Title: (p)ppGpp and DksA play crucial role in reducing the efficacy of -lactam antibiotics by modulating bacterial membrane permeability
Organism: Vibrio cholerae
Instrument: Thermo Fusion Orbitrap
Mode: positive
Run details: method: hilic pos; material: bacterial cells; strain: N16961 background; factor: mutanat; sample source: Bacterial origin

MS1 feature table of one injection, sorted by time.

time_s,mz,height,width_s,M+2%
374,166.053,3.6e4,7,-
374,336.140,3.4e4,7,-
374,390.971,3.2e4,9,-
374,377.130,3.0e4,7,-
374,248.933,2.9e4,11,-
374,423.982,2.9e4,11,-
374,204.087,2.9e4,9,-
374,150.113,2.7e4,11,-
374,337.041,2.7e4,11,-
374,112.896,2.4e4,9,-
374,484.117,2.0e4,7,-
374,227.114,1.9e4,7,-
374,521.817,1.9e4,9,-
374,332.085,1.6e4,7,-
374,271.069,1.6e4,9,-
374,252.038,1.5e4,7,-
374,246.917,1.5e4,9,-
374,297.048,1.4e4,7,-
374,408.008,1.3e4,11,-
374,97.029,1.2e4,12,-
374,213.016,1.2e4,9,-
374,583.454,9.9e3,7,-
374,184.097,9.2e3,11,-
374,363.081,7.9e3,9,-
374,365.049,6.2e3,7,-
374,146.165,6.2e3,7,-
376,330.070,5.7e4,5,-
376,302.064,4.2e4,9,-
376,375.224,4.1e4,9,-
376,284.053,3.7e4,9,-
376,137.046,2.8e4,18,-
376,340.019,2.6e4,9,-
376,387.010,2.1e4,11,-
376,345.071,1.4e4,11,-
376,285.048,1.2e4,23,-
376,306.938,1.1e4,7,-
378,98.984,5.2e4,16,-
378,470.370,3.5e4,9,-
378,322.125,3.3e4,7,-
378,606.084,3.1e4,7,-
378,244.129,3.0e4,7,-
378,116.011,2.7e4,7,-
378,288.192,2.5e4,9,-
378,664.116,2.5e4,7,-
378,248.032,1.5e4,30,-
378,469.187,1.4e4,7,-
378,646.056,1.3e4,7,-
378,87.044,1.2e4,7,-
378,399.971,1.1e4,9,-
378,101.071,1.1e4,7,-
378,450.019,5.9e3,34,-
379,203.139,7.1e4,9,-
379,362.015,7.1e4,9,-
379,112.051,6.5e4,11,-
379,551.195,5.8e4,7,-
379,258.110,3.7e4,11,-
379,226.155,3.7e4,7,-
379,320.975,3.6e4,14,-
379,559.023,2.5e4,9,-
379,465.993,2.4e4,23,-
379,106.050,2.4e4,7,-
379,273.037,2.2e4,9,-
379,596.979,2.0e4,9,-
379,145.134,1.7e4,9,-
379,456.908,1.7e4,16,-
379,322.070,1.7e4,12,-
379,338.947,1.5e4,11,-
379,442.965,1.2e4,28,-
379,329.004,1.2e4,12,-
379,346.041,1.1e4,9,-
379,412.042,9.6e3,20,-
379,256.177,8.2e3,7,-
379,592.841,7.1e3,14,-
379,433.242,5.7e3,28,-
381,402.021,7.9e4,11,-
381,283.019,5.6e4,12,-
381,556.138,5.4e4,7,-
381,268.085,3.3e4,9,-
381,132.102,3.2e4,11,-
381,223.083,2.2e4,9,-
381,556.322,1.9e4,7,-
381,404.026,1.8e4,20,-
381,152.057,1.7e4,12,-
381,873.189,1.7e4,7,-
381,624.095,1.6e4,7,-
381,521.067,1.6e4,9,-
381,386.047,1.6e4,9,-
381,508.003,1.5e4,41,-
381,297.217,1.4e4,27,-
381,662.051,1.3e4,7,-
381,444.282,1.3e4,7,-
381,230.114,1.2e4,9,-
381,537.954,1.2e4,11,-
381,360.978,9.3e3,44,-
381,109.029,9.3e3,11,-
381,652.862,6.8e3,11,-
381,141.114,6.7e3,35,-
381,487.219,6.5e3,32,-
381,848.089,6.4e3,12,-
381,195.123,4.5e3,39,-
383,198.053,7.3e4,7,-
383,357.286,7.3e4,9,-
383,168.077,4.0e4,11,-
383,291.975,3.9e4,7,-
383,434.926,3.7e4,12,-
383,127.039,3.5e4,9,-
383,635.141,3.4e4,9,-
383,589.105,3.3e4,7,-
383,476.093,2.5e4,7,-
383,418.952,2.0e4,12,-
383,207.005,1.9e4,11,-
383,689.071,1.8e4,9,-
383,444.032,1.7e4,20,-
383,351.059,1.7e4,9,-
383,787.048,1.6e4,9,-
383,570.859,1.6e4,12,-
383,533.257,1.3e4,7,-
383,668.836,1.2e4,9,-
383,554.885,9.8e3,18,-
383,131.082,9.4e3,74,-
383,673.097,9.3e3,12,-
383,594.094,9.0e3,7,-
383,113.071,8.4e3,9,-
383,200.032,8.0e3,7,-
383,436.924,7.3e3,7,-
383,205.118,5.8e3,11,-
383,115.075,5.4e3,46,-
383,115.087,5.3e3,7,-
385,172.097,5.7e4,7,-
385,214.059,3.2e4,9,-
385,358.980,2.4e4,46,-
385,472.882,2.4e4,16,-
385,272.873,2.4e4,16,-
385,568.138,2.2e4,9,-
385,171.113,2.1e4,9,-
385,190.120,1.7e4,9,-
385,130.098,1.7e4,71,-
385,429.040,1.3e4,20,-
385,229.130,1.1e4,7,-
385,83.061,1.0e4,35,-
385,262.912,9.3e3,34,-
385,276.253,6.8e3,43,-
385,452.322,6.3e3,35,-
385,370.850,6.0e3,11,-
387,500.176,5.9e4,9,-
387,227.079,4.1e4,9,-
387,329.086,3.7e4,7,-
387,506.783,3.3e4,14,-
387,490.809,2.7e4,12,-
387,392.832,2.1e4,18,-
387,230.186,2.0e4,9,-
387,110.071,1.8e4,18,-
387,371.316,1.7e4,234,-
387,484.202,1.7e4,5,-
387,642.716,1.2e4,16,-
387,417.198,9.0e3,7,-
387,610.184,8.8e3,50,-
387,604.760,6.9e3,9,-
387,237.979,6.5e3,21,-
387,608.815,5.5e3,12,-
387,370.841,5.1e3,16,-
387,248.186,5.0e3,16,-
387,376.858,4.8e3,12,-
388,441.111,6.1e4,9,-
388,544.739,6.0e4,12,-
388,246.127,5.5e4,7,-
388,528.765,4.8e4,12,-
388,111.055,4.3e4,35,-
388,266.106,4.0e4,9,-
388,176.894,3.9e4,27,-
388,408.806,3.2e4,16,-
388,246.109,2.9e4,11,-
388,664.698,2.0e4,12,-
388,361.245,1.7e4,7,-
388,546.736,1.5e4,16,-
388,296.853,1.4e4,18,-
388,256.899,1.4e4,23,-
388,142.948,1.4e4,23,-
388,479.067,1.3e4,7,-
388,778.649,1.1e4,9,-
388,530.763,1.1e4,16,-
388,626.742,1.1e4,11,-
388,762.674,1.0e4,12,-
388,508.781,7.8e3,9,-
388,800.630,7.5e3,9,-
388,706.791,7.5e3,12,-
388,410.804,6.5e3,12,-
388,337.314,6.5e3,48,-
388,816.603,4.8e3,9,-
390,158.922,6.9e4,35,-
390,244.202,6.0e4,9,-
390,427.095,4.8e4,7,-
390,217.168,4.3e4,9,-
390,688.174,3.1e4,9,-
390,312.827,2.9e4,19,-
390,566.721,2.6e4,14,-
390,414.814,1.8e4,19,-
390,680.672,1.3e4,16,-
390,512.791,1.1e4,14,-
390,465.051,1.1e4,7,-
390,225.196,9.4e3,32,-
390,263.249,6.8e3,23,-
390,686.679,6.8e3,12,-
390,99.117,6.5e3,39,-
390,666.695,6.2e3,7,-
390,160.920,5.4e3,25,-
390,276.844,4.5e3,9,-
392,446.762,4.5e4,18,-
392,358.101,3.8e4,7,-
392,264.090,3.2e4,11,-
392,254.127,2.6e4,11,-
392,582.694,1.8e4,16,-
392,448.760,1.5e4,14,-
392,246.079,1.4e4,11,-
392,702.654,1.3e4,12,-
392,550.747,1.2e4,14,-
392,648.724,1.0e4,11,-
392,432.786,1.0e4,19,-
392,568.719,6.9e3,14,-
392,139.123,6.9e3,16,-
392,251.205,6.4e3,34,-
392,153.127,6.0e3,28,-
392,537.166,5.9e3,43,-
392,274.246,5.4e3,14,-
392,620.651,4.5e3,9,-
394,121.086,5.9e4,147,-
394,254.161,4.8e4,11,-
394,430.788,4.8e4,18,-
394,290.171,4.0e4,12,-
394,215.223,3.0e4,35,-
394,278.881,2.2e4,19,-
394,484.717,1.6e4,14,-
394,108.056,1.2e4,35,-
394,718.627,8.5e3,7,-
394,584.693,8.0e3,12,-
394,151.097,7.8e3,39,-
394,486.716,7.4e3,11,-
394,520.695,6.9e3,12,-
394,292.818,6.5e3,21,-
394,282.279,6.0e3,43,-
394,284.295,5.5e3,48,-
394,504.720,5.2e3,12,-
394,588.702,4.6e3,9,-
395,244.166,4.5e4,7,-
395,143.118,2.3e4,16,-
395,468.744,1.9e4,18,-
395,247.227,1.2e4,50,-
395,164.128,1.2e4,9,-
395,424.715,1.2e4,25,-
395,542.676,1.1e4,12,-
395,370.785,1.1e4,28,-
395,452.769,9.6e3,19,-
395,316.837,9.3e3,27,-
395,416.915,8.1e3,14,-
395,558.650,8.0e3,23,-
395,604.677,7.2e3,14,-
395,544.674,7.0e3,14,-
395,470.742,6.8e3,23,-
395,526.702,5.8e3,11,-
395,224.116,5.7e3,11,-
395,496.650,5.7e3,25,-
395,427.378,5.5e3,43,-
395,680.606,5.3e3,9,-
395,453.168,4.9e3,9,-
397,196.878,6.7e4,32,-
397,270.811,2.5e4,25,-
397,406.743,2.2e4,25,-
397,384.761,1.9e4,30,-
397,386.759,1.6e4,14,-
397,422.717,1.6e4,34,-
397,252.181,7.1e3,46,-
397,370.767,6.9e3,23,-
397,275.847,5.6e3,18,-
399,202.155,2.4e4,9,-
399,332.811,2.4e4,30,-
399,131.132,1.4e4,9,-
399,260.053,1.1e4,12,-
399,107.070,9.8e3,39,-
399,482.673,7.4e3,23,-
399,392.767,6.3e3,25,-
399,99.081,5.7e3,37,-
399,458.694,5.1e3,12,-
401,169.074,5.9e4,7,-
401,153.100,2.6e4,9,-
401,368.787,2.1e4,27,-
401,131.518,1.7e4,7,-
401,527.158,1.2e4,7,-
401,199.169,1.1e4,62,-
401,72.045,1.0e4,9,-
401,161.129,9.4e3,11,-
401,320.288,8.4e3,50,-
401,129.139,8.0e3,18,-
401,115.088,7.9e3,11,-
401,274.274,6.1e3,34,-
401,498.647,5.3e3,27,-
401,158.096,5.2e3,39,-
401,175.164,4.8e3,14,-
403,522.203,7.8e4,7,-
403,543.132,3.9e4,7,-
403,168.150,3.4e4,14,-
403,842.013,1.3e4,7,-
403,276.155,8.8e3,9,-
403,256.264,6.2e3,35,-
403,116.053,5.6e3,34,-
403,351.330,4.4e3,16,-
404,706.080,3.5e4,7,-
404,652.150,3.5e4,9,-
404,690.106,1.9e4,7,-
404,766.102,1.9e4,7,-
404,804.057,1.8e4,7,-
404,99.092,1.5e4,16,-
404,480.676,7.8e3,25,-
404,352.813,6.7e3,25,-
404,216.226,5.1e3,14,-
404,143.082,4.7e3,16,-
404,145.097,4.6e3,16,-
406,362.714,1.6e4,25,-
406,347.193,1.5e4,7,-
406,306.787,1.2e4,25,-
406,254.837,1.1e4,27,-
406,324.758,1.0e4,25,-
406,247.129,9.2e3,9,-
406,146.165,8.5e3,30,-
406,217.107,7.3e3,32,-
406,292.220,7.1e3,48,-
406,185.129,7.0e3,9,-
406,244.787,5.6e3,11,-
406,149.158,5.6e3,14,-
406,180.978,4.9e3,14,-
406,318.720,4.5e3,9,-
408,420.319,1.4e4,94,-
408,219.134,1.2e4,7,-
408,96.922,9.8e3,25,-
408,336.691,6.4e3,12,-
408,84.081,6.4e3,43,-
408,422.670,5.9e3,12,-
408,323.299,5.8e3,39,-
408,307.190,5.1e3,19,-
408,434.650,5.0e3,12,-
408,112.076,4.9e3,23,-
410,121.086,6.8e4,27,-
410,286.784,2.5e4,30,-
410,85.101,2.1e4,53,-
410,344.743,1.5e4,25,-
410,346.740,1.4e4,25,-
410,283.105,1.3e4,11,-
410,198.876,1.1e4,28,-
410,272.808,1.0e4,25,-
410,308.784,9.8e3,25,-
410,420.673,8.3e3,23,-
410,418.676,7.7e3,23,-
410,320.717,7.5e3,14,-
410,109.076,6.8e3,44,-
410,101.096,6.5e3,32,-
410,309.227,6.5e3,28,-
410,334.809,6.3e3,27,-
410,246.784,6.0e3,18,-
410,611.185,5.9e3,30,-
410,142.035,5.2e3,18,-
410,348.738,5.2e3,18,-
410,139.915,5.1e3,23,-
410,444.405,4.7e3,28,-
410,180.159,4.5e3,25,-
411,237.090,7.8e4,11,-
411,149.023,2.2e4,80,-
411,233.150,2.2e4,7,-
411,289.274,2.1e4,149,-
411,148.657,2.1e4,32,-
411,275.046,1.9e4,7,-
411,288.782,1.4e4,30,-
411,297.240,1.3e4,48,-
411,71.086,1.2e4,90,-
411,382.699,1.1e4,16,-
411,408.741,1.1e4,28,-
411,322.761,1.0e4,27,-
411,264.253,1.0e4,14,-
411,390.769,1.0e4,27,-
411,175.133,9.4e3,206,-
411,328.769,8.6e3,23,-
411,313.002,7.8e3,7,-
411,330.766,7.1e3,18,-
411,289.237,6.7e3,43,-
411,404.699,6.6e3,19,-
411,368.723,6.4e3,18,-
411,302.751,6.3e3,11,-
411,466.699,6.3e3,23,-
411,423.982,5.8e3,7,-
411,402.702,5.6e3,11,-
411,684.203,5.1e3,43,-
411,133.086,5.0e3,34,-
411,309.247,4.5e3,25,-
413,103.075,5.6e4,131,-
413,279.159,4.4e4,216,-
413,217.155,4.2e4,7,-
413,89.107,3.7e4,19,-
413,273.242,2.6e4,267,-
413,210.170,2.0e4,274,-
413,180.904,1.7e4,28,-
413,259.227,1.2e4,213,-
413,141.164,1.1e4,48,-
